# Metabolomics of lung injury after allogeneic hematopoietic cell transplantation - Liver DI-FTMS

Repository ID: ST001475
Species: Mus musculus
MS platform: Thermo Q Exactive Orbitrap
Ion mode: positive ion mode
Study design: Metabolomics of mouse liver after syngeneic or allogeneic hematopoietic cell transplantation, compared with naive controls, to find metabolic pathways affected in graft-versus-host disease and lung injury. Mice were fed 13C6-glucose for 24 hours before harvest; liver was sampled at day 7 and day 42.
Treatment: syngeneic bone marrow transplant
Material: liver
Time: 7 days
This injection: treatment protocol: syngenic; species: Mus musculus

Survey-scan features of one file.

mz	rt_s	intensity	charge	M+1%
769.557	52	1.5e6	-	-
910.843	63	4.0e6	-	-
911.792	68	5.8e5	-	-
849.772	79	2.3e6	-	-
834.795	79	5.2e5	-	-
768.554	84	2.9e6	1	57
797.637	84	1.4e6	-	-
808.565	84	5.7e5	-	-
634.541	84	5.2e5	-	-
744.554	90	6.0e5	-	-
613.551	90	5.4e5	-	-
841.623	95	1.3e6	-	-
836.801	95	5.3e5	-	-
902.888	100	1.5e6	-	-
845.638	100	6.8e5	-	-
873.861	100	6.4e5	-	-
806.559	106	6.2e5	-	-
951.817	111	9.7e5	-	-
884.758	111	6.9e5	-	-
832.585	117	3.6e6	-	-
818.636	117	5.6e5	-	-
936.833	117	5.3e5	-	-
783.573	122	1.1e7	-	-
910.844	122	4.0e6	-	-
871.758	122	3.9e6	-	-
798.641	122	1.4e6	-	-
885.831	127	1.2e7	-	-
849.767	127	2.7e6	-	-
927.810	127	1.8e6	-	-
872.859	127	7.5e5	-	-
926.898	127	7.4e5	-	-
919.883	127	6.1e5	1	83
889.804	127	5.8e5	-	-
833.791	127	5.7e5	-	-
886.786	133	5.9e5	-	-
901.885	138	1.8e6	-	-
841.624	138	1.4e6	-	-
792.553	138	7.6e5	-	-
933.846	138	6.3e5	-	-
885.761	138	5.4e5	-	-
881.811	143	1.6e7	-	-
817.633	143	6.4e5	-	-
832.585	149	3.3e6	-	-
776.639	149	1.1e6	-	-
913.863	149	6.3e5	-	-
932.842	154	7.4e5	-	-
906.774	154	6.4e5	-	-
782.569	160	1.9e7	-	-
884.823	160	1.3e7	-	-
849.768	160	2.4e6	-	-
881.748	160	7.1e5	-	-
778.646	160	6.8e5	-	-
432.238	160	6.3e5	-	-
931.816	160	6.0e5	-	-
786.505	160	6.0e5	-	-
798.640	165	1.3e6	-	-
929.835	165	1.0e6	-	-
806.558	165	6.1e5	-	-
911.792	165	5.8e5	-	-
796.634	170	1.6e6	-	-
848.648	170	5.5e5	-	-
921.773	176	3.2e6	-	-
932.820	176	6.0e5	-	-
741.526	176	5.6e5	-	-
901.885	181	1.9e6	-	-
841.623	181	1.2e6	-	-
772.567	181	6.2e5	-	-
882.814	186	1.5e7	-	-
819.631	186	2.2e6	-	-
872.859	186	7.4e5	1	71
783.573	192	1.1e7	-	-
909.839	192	3.9e6	-	-
832.585	192	3.6e6	-	-
791.542	192	5.9e5	-	-
787.669	192	5.8e5	-	-
912.795	192	5.8e5	-	-
905.760	192	5.6e5	-	-
906.823	197	5.6e6	-	-
918.880	197	5.6e5	-	-
830.772	197	5.4e5	-	-
505.411	203	6.1e5	-	-
784.567	203	6.1e5	-	-
871.758	208	3.9e6	-	-
921.773	208	2.9e6	-	-
901.884	208	1.8e6	-	-
902.888	208	1.8e6	-	-
947.789	208	1.7e6	-	-
922.883	208	1.4e6	-	-
932.845	208	7.2e5	1	91
927.901	208	5.8e5	-	-
850.774	213	2.3e6	-	-
796.634	213	1.5e6	1	79
462.147	213	6.8e5	-	-
931.779	213	6.3e5	-	-
814.688	213	5.5e5	-	-
881.810	219	1.6e7	-	-
820.634	219	1.9e6	-	-
928.832	219	1.2e6	-	-
882.816	224	1.6e7	-	-
760.577	224	8.9e6	-	-
845.638	224	7.5e5	1	82
775.559	224	7.4e5	-	-
907.775	224	6.6e5	-	-
933.789	224	6.1e5	-	-
786.504	224	5.9e5	-	-
930.848	229	6.3e5	-	-
789.620	235	5.8e5	-	-
799.644	240	1.2e6	-	-
883.819	246	1.5e7	-	-
783.573	246	1.2e7	-	-
832.585	246	3.9e6	-	-
947.789	246	2.2e6	-	-
819.631	246	2.1e6	-	-
927.812	246	2.0e6	-	-
796.634	246	1.6e6	-	-
922.884	246	1.5e6	-	-
797.637	246	1.3e6	-	-
932.842	246	6.9e5	-	-
831.781	246	6.2e5	-	-
905.762	246	6.2e5	-	-
824.630	246	6.0e5	-	-
778.646	246	5.7e5	-	-
887.768	246	5.7e5	-	-
906.823	251	6.0e6	-	-
834.601	251	5.5e6	-	-
909.840	251	4.4e6	-	-
776.638	251	9.7e5	-	-
910.789	251	6.9e5	-	-
904.591	251	6.0e5	-	-
919.883	251	6.0e5	-	-
907.827	256	5.6e6	-	-
921.773	256	3.2e6	-	-
768.554	256	2.9e6	1	53
849.770	256	2.6e6	-	-
840.621	256	1.6e6	-	-
902.888	256	1.4e6	-	-
929.835	256	1.1e6	-	-
880.744	256	7.3e5	-	-
796.585	256	7.3e5	-	-
782.560	256	7.1e5	-	-
883.755	256	7.1e5	-	-
915.870	256	6.8e5	-	-
913.863	256	6.1e5	-	-
873.860	256	5.9e5	-	-
760.567	262	5.5e5	-	-
791.626	267	5.8e5	-	-
927.819	272	1.6e6	-	-
798.640	272	1.3e6	-	-
886.765	272	7.1e5	-	-
774.556	272	6.6e5	-	-
884.758	272	6.3e5	-	-
903.892	278	1.3e6	-	-
841.624	278	1.2e6	-	-
905.761	278	6.1e5	-	-
885.761	278	5.9e5	-	-
930.812	294	7.1e5	-	-
376.259	294	6.7e5	-	-
772.567	294	6.4e5	-	-
881.747	294	5.7e5	-	-
901.885	299	1.8e6	-	-
797.637	299	1.3e6	-	-
916.873	299	7.2e5	-	-
918.880	299	6.2e5	-	-
793.549	305	6.8e5	-	-
834.572	305	5.9e5	-	-
932.791	310	7.5e5	-	-
808.565	310	7.1e5	-	-
950.817	310	7.1e5	-	-
675.678	310	6.7e5	-	-
891.811	310	5.7e5	-	-
882.815	315	1.5e7	-	-
760.580	315	8.7e6	-	-
834.600	315	5.4e6	-	-
920.770	315	3.5e6	-	-
946.786	315	2.2e6	-	-
769.557	315	1.7e6	-	-
928.832	315	1.3e6	-	-
906.775	315	9.1e5	-	-
933.852	315	7.0e5	-	-
935.858	315	6.7e5	-	-
778.646	315	6.2e5	-	-
831.780	315	5.8e5	-	-
880.744	315	5.8e5	-	-
881.810	321	1.6e7	-	-
841.624	321	1.4e6	-	-
930.832	321	1.1e6	-	-
905.761	321	6.0e5	-	-
889.799	321	5.4e5	-	-
916.862	326	3.2e6	-	-
173.449	326	1.5e6	-	-
887.768	326	6.6e5	-	-
931.779	326	6.6e5	-	-
819.631	332	2.1e6	1	78
922.884	332	1.6e6	-	-
783.563	332	1.1e6	-	-
845.638	332	6.2e5	-	-
668.626	332	5.9e5	-	-
914.866	332	5.9e5	-	-
784.579	337	8.2e6	-	-
910.844	337	4.2e6	-	-
768.554	337	2.9e6	-	-
791.627	337	5.5e5	-	-
877.726	342	7.2e5	-	-
833.569	342	7.1e5	-	-
932.822	342	5.8e5	-	-
840.621	348	1.4e6	-	-
849.767	353	2.6e6	-	-
931.850	353	7.6e5	-	-
873.861	353	6.5e5	-	-
775.559	353	5.7e5	-	-
881.811	369	1.6e7	-	-
905.763	369	7.1e5	-	-
817.633	369	7.0e5	-	-
891.812	369	6.2e5	-	-
836.616	369	5.8e5	-	-
789.620	369	5.8e5	-	-
835.798	369	5.5e5	-	-
882.814	375	1.5e7	-	-
883.817	375	1.5e7	-	-
884.820	375	1.4e7	-	-
832.585	375	3.6e6	-	-
901.885	375	1.9e6	1	83
927.819	375	1.7e6	1	79
929.836	375	1.4e6	-	-
916.873	375	7.4e5	-	-
798.640	380	1.4e6	-	-
880.744	380	6.4e5	-	-
910.789	380	6.1e5	-	-
796.634	385	1.7e6	-	-
840.620	385	1.6e6	-	-
931.842	391	1.2e6	1	78
883.754	391	5.4e5	-	-
983.875	391	5.4e5	-	-
906.823	396	5.8e6	-	-
917.871	396	2.5e6	-	-
947.789	396	1.9e6	-	-
927.810	396	1.7e6	-	-
780.554	396	1.7e6	-	-
797.637	396	1.4e6	-	-
906.775	396	7.7e5	-	-
796.585	396	7.2e5	-	-
935.856	396	5.9e5	-	-
920.886	396	5.9e5	-	-
831.776	396	5.2e5	-	-
881.800	401	4.6e6	-	-
871.758	401	4.0e6	-	-
820.634	401	1.9e6	-	-
776.639	401	1.1e6	-	-
888.801	401	7.5e5	-	-
886.834	407	1.1e7	-	-
798.641	407	1.2e6	-	-
919.883	407	5.7e5	-	-
936.833	407	4.9e5	-	-
921.773	418	3.2e6	-	-
946.786	418	2.1e6	-	-
913.863	418	7.3e5	1	90
536.165	418	6.2e5	-	-
909.840	423	3.8e6	-	-
768.554	423	3.0e6	-	-
865.829	423	2.3e6	-	-
930.836	423	1.0e6	-	-
907.775	423	7.0e5	-	-
889.803	423	5.3e5	-	-
902.888	428	1.4e6	-	-
928.832	428	1.2e6	-	-
880.743	428	6.1e5	-	-
772.567	428	5.7e5	-	-
885.830	434	1.1e7	-	-
840.620	434	1.6e6	-	-
797.637	434	1.4e6	-	-
613.551	434	7.2e5	-	-
778.646	434	6.7e5	-	-
681.651	439	5.7e5	-	-
819.631	450	1.9e6	-	-
932.845	455	7.3e5	-	-
393.286	455	6.1e5	-	-
841.624	461	1.3e6	-	-
833.569	461	6.2e5	-	-
910.843	466	3.6e6	-	-
832.585	466	3.3e6	-	-
791.542	466	7.4e5	-	-
376.259	466	6.1e5	-	-
884.758	466	6.1e5	-	-
888.771	466	5.4e5	-	-
883.817	471	1.3e7	-	-
796.585	471	6.1e5	-	-
880.744	471	5.5e5	-	-
902.888	477	1.5e6	-	-
776.638	477	8.0e5	-	-
931.851	477	6.1e5	-	-
931.779	477	5.5e5	-	-
796.634	482	1.3e6	-	-
849.769	487	2.3e6	-	-
907.775	487	5.8e5	-	-
931.816	487	5.7e5	-	-
882.816	493	1.4e7	-	-
783.573	493	1.0e7	-	-
909.839	493	3.7e6	-	-
920.770	493	3.1e6	-	-
916.861	493	3.0e6	-	-
922.884	493	1.3e6	-	-
953.823	493	6.5e5	-	-
891.812	498	5.4e5	-	-
927.901	498	4.9e5	-	-
927.820	509	1.4e6	-	-
930.837	509	9.8e5	-	-
774.557	509	5.7e5	-	-
903.741	509	5.5e5	-	-
887.768	514	7.1e5	-	-
882.817	520	1.4e7	-	-
819.631	520	1.9e6	-	-
946.785	520	1.7e6	-	-
902.888	520	1.3e6	-	-
907.775	520	6.0e5	-	-
885.831	536	1.1e7	-	-
901.885	536	1.6e6	-	-
917.876	541	6.2e5	-	-
796.585	547	5.4e5	-	-
921.880	557	1.6e6	-	-
840.621	557	1.4e6	-	-
888.801	557	7.6e5	1	76
873.861	557	5.7e5	-	-
893.818	557	5.6e5	-	-
834.790	557	5.0e5	-	-
881.810	563	1.5e7	-	-
910.843	563	3.7e6	-	-
832.585	563	3.3e6	-	-
865.835	563	1.9e6	-	-
928.832	563	1.4e6	-	-
933.857	563	6.4e5	-	-
915.870	563	5.7e5	-	-
817.633	563	5.2e5	-	-
376.259	563	5.2e5	-	-
796.634	568	1.5e6	-	-
880.744	568	7.2e5	-	-
932.819	568	6.0e5	-	-
882.815	579	1.4e7	-	-
783.573	579	1.1e7	-	-
912.853	579	3.4e6	-	-
814.688	579	5.9e5	-	-
760.567	584	6.5e5	-	-
888.799	584	6.5e5	-	-
901.885	595	1.8e6	-	-
906.827	600	4.5e6	-	-
852.788	600	2.3e6	-	-
